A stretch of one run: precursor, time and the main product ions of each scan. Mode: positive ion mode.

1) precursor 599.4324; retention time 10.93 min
(117.095 97)
(126.026 112)
(156.997 114)
(157.124 114)
(166.123 97)
(210.965 99)
(223.064 97)
(245.228 155)
(253.078 127)
(268.713 99)
(290.035 120)
(293.244 116)
(303.223 107)
(319.193 987)
(337.204 1000)
(338.153 112)
(338.209 395)
(339.205 152)
(343.190 401)
(344.196 185)
(344.924 120)
(349.203 110)
(350.011 109)
(356.215 120)
(360.227 99)
(373.030 103)
(389.016 101)
(389.241 167)
(393.689 118)
(447.296 247)
(510.285 101)
(563.388 109)
(575.128 103)
(582.805 103)
(585.311 110)
(596.822 110)

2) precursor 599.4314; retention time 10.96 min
(112.046 93)
(168.112 98)
(171.132 130)
(177.114 112)
(215.166 119)
(228.979 107)
(262.117 96)
(288.046 91)
(300.976 105)
(317.022 105)
(319.194 356)
(320.190 154)
(337.203 1000)
(338.210 161)
(339.202 142)
(341.298 98)
(343.192 219)
(361.164 91)
(362.925 91)
(380.228 100)
(389.261 100)
(427.205 100)
(441.213 133)
(442.108 137)
(455.767 139)
(458.153 119)
(459.014 96)
(505.332 105)
(509.584 96)
(511.324 95)
(526.648 91)
(527.256 102)
(531.258 91)
(545.369 118)
(553.177 102)
(563.368 96)

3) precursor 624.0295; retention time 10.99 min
(331.954 26)
(343.192 23)
(393.972 31)
(415.971 21)
(455.985 21)
(475.994 31)
(477.987 68)
(540.006 149)
(541.008 22)
(558.014 46)
(622.029 1000)
(624.032 51)

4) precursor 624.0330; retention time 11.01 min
(331.955 29)
(393.969 46)
(413.980 23)
(415.970 22)
(455.988 32)
(475.992 42)
(477.990 52)
(540.006 159)
(541.011 22)
(558.016 49)
(622.029 1000)
(624.032 40)

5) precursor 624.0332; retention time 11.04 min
(393.969 31)
(413.978 23)
(415.971 29)
(455.986 22)
(475.994 34)
(477.985 39)
(540.006 131)
(541.006 26)
(558.019 35)
(622.029 1000)
(624.035 32)

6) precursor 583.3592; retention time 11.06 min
(117.962 74)
(133.089 102)
(135.050 74)
(137.060 85)
(177.011 104)
(182.152 78)
(184.073 97)
(214.912 97)
(232.128 91)
(233.066 74)
(234.923 95)
(239.102 81)
(250.168 75)
(301.968 75)
(308.298 74)
(331.801 80)
(333.176 78)
(342.305 75)
(349.155 85)
(349.973 88)
(380.654 87)
(392.145 83)
(397.367 74)
(408.858 83)
(418.480 75)
(419.718 88)
(425.746 87)
(430.932 74)
(444.866 102)
(471.290 77)
(485.682 94)
(488.194 91)
(500.166 92)
(530.712 90)
(569.088 81)
(583.358 1000)

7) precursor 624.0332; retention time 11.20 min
(331.954 23)
(393.972 30)
(455.991 25)
(475.992 37)
(477.990 39)
(540.007 132)
(558.012 57)
(622.029 1000)

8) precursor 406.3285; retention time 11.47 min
(102.926 102)
(124.008 89)
(159.051 89)
(177.085 90)
(178.116 86)
(179.986 97)
(184.076 170)
(190.998 82)
(201.082 90)
(206.154 87)
(219.099 86)
(225.012 87)
(225.107 95)
(245.870 86)
(250.218 92)
(264.268 246)
(282.021 86)
(287.121 99)
(297.210 84)
(315.231 99)
(319.196 152)
(321.209 790)
(323.225 84)
(325.204 86)
(339.220 1000)
(340.226 307)
(341.225 147)
(344.237 95)
(345.209 111)
(347.847 84)
(357.229 299)
(359.226 87)
(359.724 102)
(360.326 357)
(361.333 129)
(363.202 94)

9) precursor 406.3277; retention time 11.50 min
(97.972 90)
(109.103 109)
(112.910 91)
(128.948 111)
(162.947 106)
(173.056 88)
(184.078 112)
(186.049 87)
(191.067 91)
(197.047 88)
(201.076 99)
(214.848 87)
(217.111 85)
(233.117 103)
(237.112 80)
(251.123 95)
(264.272 91)
(265.191 83)
(286.956 90)
(299.197 83)
(317.217 91)
(319.194 138)
(321.208 1000)
(322.213 213)
(325.200 85)
(335.210 83)
(339.221 705)
(339.270 91)
(340.225 220)
(342.250 95)
(343.226 85)
(345.242 82)
(357.226 223)
(359.248 87)
(360.320 165)
(364.143 85)

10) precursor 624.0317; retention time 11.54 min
(331.956 23)
(393.971 29)
(413.977 30)
(415.974 29)
(455.989 24)
(457.987 23)
(475.991 37)
(477.992 69)
(540.007 150)
(558.017 52)
(622.030 1000)
(624.038 33)

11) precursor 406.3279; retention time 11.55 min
(119.056 121)
(119.957 102)
(142.995 99)
(143.977 104)
(164.113 112)
(166.064 116)
(168.954 114)
(183.005 100)
(184.074 191)
(200.907 121)
(205.081 114)
(208.099 100)
(209.154 99)
(210.962 106)
(214.871 100)
(243.085 110)
(250.958 117)
(263.247 102)
(264.274 114)
(277.292 119)
(283.088 125)
(291.953 104)
(320.198 108)
(321.207 502)
(322.214 208)
(334.970 100)
(338.216 121)
(339.219 1000)
(340.214 97)
(341.243 174)
(355.239 104)
(357.234 188)
(358.229 99)
(368.382 106)
(371.229 119)
(376.189 119)

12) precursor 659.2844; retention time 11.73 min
(118.090 100)
(133.086 128)
(136.064 120)
(144.067 102)
(172.935 100)
(189.009 109)
(210.867 115)
(239.050 116)
(264.261 126)
(266.931 111)
(279.005 107)
(282.941 133)
(294.110 111)
(308.809 105)
(313.992 100)
(315.988 105)
(318.857 118)
(331.047 122)
(341.032 137)
(347.157 100)
(351.920 104)
(389.243 100)
(404.055 122)
(404.988 102)
(424.121 109)
(470.552 102)
(499.188 102)
(504.346 104)
(535.113 100)
(561.338 104)
(568.883 100)
(568.983 141)
(585.114 122)
(589.295 105)
(615.391 102)
(659.283 1000)

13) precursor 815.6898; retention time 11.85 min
(95.086 49)
(111.080 43)
(123.077 44)
(147.118 72)
(151.081 61)
(184.073 1000)
(185.074 53)
(207.998 155)
(249.083 47)
(274.970 45)
(306.286 47)
(341.302 111)
(366.311 50)
(367.027 43)
(370.249 44)
(376.270 53)
(376.297 57)
(390.071 52)
(397.061 47)
(436.277 46)
(502.269 49)
(537.109 44)
(554.504 94)
(555.517 55)
(605.560 116)
(606.546 70)
(622.052 44)
(627.532 91)
(628.544 144)
(629.550 212)
(630.558 122)
(631.551 74)
(633.573 111)
(635.900 55)
(766.411 47)
(812.615 68)

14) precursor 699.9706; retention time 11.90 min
(123.117 88)
(141.100 85)
(159.101 115)
(166.069 85)
(184.073 1000)
(199.027 111)
(203.173 91)
(205.072 94)
(206.920 84)
(266.284 109)
(267.276 87)
(337.263 93)
(339.285 96)
(340.782 87)
(345.305 90)
(375.977 87)
(393.097 111)
(439.338 131)
(463.772 88)
(490.656 88)
(491.352 88)
(504.145 87)
(515.279 90)
(519.408 114)
(562.862 106)
(568.395 105)
(573.297 106)
(573.679 96)
(577.542 84)
(581.811 85)
(595.219 84)
(603.528 111)
(647.015 93)
(659.284 84)
(659.385 100)
(660.280 119)

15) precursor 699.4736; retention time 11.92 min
(109.098 97)
(120.968 90)
(143.116 108)
(155.006 113)
(162.825 129)
(184.076 261)
(213.054 92)
(214.087 90)
(227.175 103)
(236.999 103)
(237.094 108)
(250.186 89)
(256.991 108)
(263.248 110)
(300.693 97)
(326.827 101)
(353.175 110)
(367.134 90)
(369.877 94)
(371.268 97)
(378.067 103)
(414.961 96)
(431.006 103)
(451.925 106)
(458.848 99)
(485.708 90)
(519.189 94)
(523.278 110)
(552.667 96)
(601.525 115)
(603.540 103)
(619.912 104)
(636.663 94)
(641.186 113)
(659.285 120)
(699.472 1000)

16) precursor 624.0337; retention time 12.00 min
(331.955 23)
(351.960 22)
(353.960 21)
(393.969 42)
(413.978 22)
(415.970 26)
(455.986 42)
(457.981 30)
(475.992 34)
(477.988 65)
(540.004 148)
(541.009 27)
(558.017 47)
(622.029 1000)
(624.033 30)

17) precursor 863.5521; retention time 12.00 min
(95.082 111)
(123.121 208)
(141.168 109)
(144.063 130)
(149.133 115)
(184.075 280)
(204.083 202)
(207.999 144)
(247.139 115)
(248.235 123)
(261.036 123)
(263.245 195)
(265.245 259)
(267.262 128)
(283.019 181)
(305.975 113)
(313.267 179)
(337.267 117)
(341.291 179)
(406.740 111)
(426.316 136)
(462.320 113)
(474.981 138)
(511.544 123)
(512.283 132)
(514.714 109)
(575.515 111)
(601.483 109)
(602.507 113)
(603.535 1000)
(604.527 403)
(605.551 245)
(606.557 230)
(651.512 115)
(695.250 130)
(765.452 128)

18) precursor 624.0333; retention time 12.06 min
(331.953 25)
(393.972 42)
(413.977 37)
(455.987 26)
(475.991 32)
(477.989 52)
(540.004 137)
(541.010 26)
(558.016 45)
(622.029 1000)
(624.038 41)

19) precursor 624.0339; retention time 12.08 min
(393.971 38)
(413.981 22)
(415.974 21)
(475.991 30)
(477.987 62)
(540.006 140)
(541.003 39)
(558.014 41)
(622.029 1000)
(624.035 27)

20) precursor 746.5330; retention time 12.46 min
(95.080 89)
(121.100 198)
(151.147 94)
(165.163 92)
(184.072 1000)
(185.075 166)
(244.163 100)
(247.246 91)
(266.252 98)
(277.255 84)
(284.158 92)
(299.252 92)
(304.265 94)
(313.193 101)
(331.212 117)
(337.272 111)
(339.279 100)
(341.305 108)
(385.282 141)
(389.334 92)
(398.434 104)
(461.260 89)
(485.367 97)
(563.400 91)
(575.497 97)
(577.514 201)
(603.535 333)
(604.545 178)
(605.551 230)
(606.548 175)
(621.414 112)
(625.893 97)
(629.293 97)
(630.712 88)
(679.479 94)
(721.486 86)

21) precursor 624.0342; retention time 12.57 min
(393.971 29)
(413.978 30)
(455.986 35)
(475.994 25)
(477.990 84)
(540.004 104)
(541.002 27)
(558.010 53)
(622.029 1000)
(624.036 36)

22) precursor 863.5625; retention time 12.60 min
(99.076 122)
(110.018 108)
(117.962 113)
(128.151 115)
(137.056 106)
(179.151 122)
(184.040 98)
(184.073 309)
(205.038 113)
(207.996 226)
(243.138 117)
(250.262 106)
(261.036 106)
(263.234 140)
(283.021 475)
(287.124 101)
(288.955 98)
(301.028 115)
(322.989 105)
(337.276 118)
(337.360 98)
(435.164 110)
(516.146 112)
(552.255 108)
(557.215 98)
(595.243 103)
(599.514 159)
(601.504 206)
(603.535 1000)
(604.536 471)
(605.542 321)
(606.558 181)
(675.637 113)
(675.675 110)
(676.630 218)
(679.543 132)

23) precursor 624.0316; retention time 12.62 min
(393.967 43)
(455.982 30)
(477.991 42)
(540.006 130)
(541.008 25)
(558.013 48)
(622.029 1000)
(624.033 28)

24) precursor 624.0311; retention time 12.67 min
(415.975 23)
(455.986 30)
(475.996 32)
(477.990 41)
(540.007 107)
(558.020 31)
(622.029 1000)
(624.031 24)

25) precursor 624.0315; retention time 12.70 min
(393.969 20)
(395.967 20)
(415.970 24)
(475.994 34)
(477.988 47)
(540.006 121)
(541.002 21)
(558.015 39)
(622.030 1000)
(624.030 26)

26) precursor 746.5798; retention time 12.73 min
(99.082 84)
(105.076 68)
(121.101 76)
(123.158 63)
(124.998 79)
(144.070 157)
(145.097 73)
(184.074 1000)
(185.081 90)
(186.076 108)
(195.002 64)
(204.141 65)
(216.921 72)
(222.874 69)
(264.263 83)
(265.258 74)
(268.269 68)
(308.292 111)
(339.282 75)
(341.307 111)
(364.262 75)
(385.272 140)
(420.228 73)
(462.248 69)
(575.516 101)
(577.510 177)
(578.525 91)
(601.523 72)
(602.520 86)
(603.531 306)
(604.539 134)
(605.556 182)
(609.526 69)
(611.118 69)
(622.020 76)
(743.505 91)

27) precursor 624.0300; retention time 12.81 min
(331.951 34)
(393.972 34)
(455.986 23)
(475.993 29)
(477.990 55)
(540.007 119)
(541.006 28)
(558.016 42)
(622.029 1000)
(624.035 28)

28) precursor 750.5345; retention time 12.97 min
(97.099 128)
(120.969 98)
(145.104 96)
(147.116 99)
(155.087 106)
(176.040 115)
(184.072 1000)
(187.134 91)
(195.129 94)
(198.135 98)
(229.193 102)
(239.243 98)
(269.223 109)
(279.269 160)
(284.301 101)
(297.244 99)
(339.171 98)
(339.287 144)
(361.277 254)
(364.270 91)
(365.241 112)
(385.267 144)
(486.999 98)
(568.537 141)
(574.107 117)
(577.514 437)
(578.531 214)
(606.549 237)
(609.522 235)
(610.518 110)
(611.546 138)
(628.534 98)
(652.508 93)
(694.631 93)
(747.487 93)
(748.777 102)

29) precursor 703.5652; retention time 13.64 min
(98.997 61)
(104.109 59)
(109.102 44)
(124.997 108)
(139.107 54)
(149.133 45)
(155.120 57)
(184.073 1000)
(203.181 47)
(225.039 52)
(247.239 50)
(263.240 75)
(267.262 54)
(279.265 58)
(281.193 46)
(285.017 45)
(295.891 50)
(311.244 53)
(313.269 85)
(337.272 108)
(338.280 47)
(339.285 91)
(340.292 85)
(355.077 59)
(364.273 89)
(371.099 54)
(381.010 57)
(430.072 49)
(447.413 56)
(547.452 44)
(559.495 46)
(563.501 72)
(603.531 45)
(684.518 49)
(698.965 46)
(701.477 52)

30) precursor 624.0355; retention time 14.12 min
(393.969 36)
(455.985 27)
(475.990 30)
(477.987 75)
(540.004 118)
(558.014 36)
(622.027 1000)
(624.036 35)

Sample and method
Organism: Homo sapiens
Acquired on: maXis
Material: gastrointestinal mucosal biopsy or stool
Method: aqueous extract, maXis
Dataset: Human dataset
